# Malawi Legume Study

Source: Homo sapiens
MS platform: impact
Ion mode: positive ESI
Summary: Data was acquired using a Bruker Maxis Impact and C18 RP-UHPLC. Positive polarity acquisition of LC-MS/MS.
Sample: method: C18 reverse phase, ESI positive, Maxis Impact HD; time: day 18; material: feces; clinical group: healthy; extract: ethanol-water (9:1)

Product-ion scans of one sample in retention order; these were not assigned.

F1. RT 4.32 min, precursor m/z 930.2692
87.0410 17
89.0588 79
102.0658 22
117.0887 18
133.0829 100
155.0962 18
177.1070 61
188.0977 19
199.1198 27
221.1337 25
265.1582 25
287.1747 19
927.5283 18
930.2613 37

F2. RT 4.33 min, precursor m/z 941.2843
87.0408 28
89.0563 72
102.0642 18
124.0760 32
133.0814 100
134.0858 17
146.0873 21
155.0923 15
177.1032 30
199.1225 13
221.1299 25
265.1570 18
309.1841 21
939.0235 16

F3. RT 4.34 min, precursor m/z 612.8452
80.0513 22
87.0407 17
89.0563 83
102.0644 34
124.0765 36
133.0812 100
146.0887 37
155.0946 21
168.1021 13
177.1064 64
199.1192 18
221.1307 22
243.1425 11
265.1550 10

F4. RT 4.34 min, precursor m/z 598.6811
80.0516 21
87.0395 16
89.0564 70
102.0648 34
124.0763 42
133.0817 100
146.0891 35
155.0944 31
168.1019 16
177.1068 81
188.0964 13
199.1170 15
221.1325 18
243.1462 11

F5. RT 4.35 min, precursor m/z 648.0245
80.0516 13
87.0407 15
89.0564 79
102.0643 23
124.0763 32
133.0812 100
146.0883 27
155.0943 22
166.0833 16
168.1012 19
177.1060 69
188.0954 12
199.1178 18
221.1306 30

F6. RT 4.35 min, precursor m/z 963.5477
89.0562 92
133.0796 100
134.0831 30
146.0896 22
161.1120 25
177.1051 60
199.1220 25
210.1114 21
221.1292 33
243.1462 50
265.1566 47
309.1794 27
960.7731 39
962.0211 54

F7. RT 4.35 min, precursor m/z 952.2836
87.0393 24
89.0547 54
111.0690 21
124.0778 29
133.0807 100
168.0971 24
177.1071 80
178.1087 24
208.1203 20
243.1089 17
243.1425 36
265.1539 22
366.3254 17
949.7786 30

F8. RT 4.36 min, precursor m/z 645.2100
80.0517 15
87.0406 16
89.0563 76
102.0643 29
124.0767 39
133.0814 100
146.0894 34
155.0940 25
166.0845 11
168.1016 21
177.1067 64
199.1191 24
221.1309 26
243.1423 14

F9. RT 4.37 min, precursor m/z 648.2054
80.0514 17
87.0410 22
89.0568 94
102.0642 35
124.0761 43
133.0815 100
146.0889 31
155.0951 21
168.1022 18
177.1072 63
188.0967 16
190.1146 14
199.1196 22
221.1315 27

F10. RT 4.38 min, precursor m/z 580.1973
80.0523 23
87.0419 15
89.0571 82
102.0649 38
124.0780 44
133.0825 100
144.0736 13
146.0893 34
155.0959 18
168.1035 19
177.1070 61
188.0995 14
199.1211 18
221.1337 21

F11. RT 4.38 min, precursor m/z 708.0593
89.0579 66
102.0644 17
117.0890 17
124.0775 27
133.0822 100
144.0744 28
166.0858 38
177.1081 45
188.0991 56
210.1124 24
221.1322 30
254.1378 19
693.8792 19
708.0628 20

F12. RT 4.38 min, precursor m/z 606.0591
87.0419 20
89.0573 88
102.0650 31
124.0776 52
133.0825 100
144.0730 28
146.0900 47
155.0967 19
166.0869 27
168.1022 19
177.1074 62
188.0970 24
221.1301 26
232.1254 17
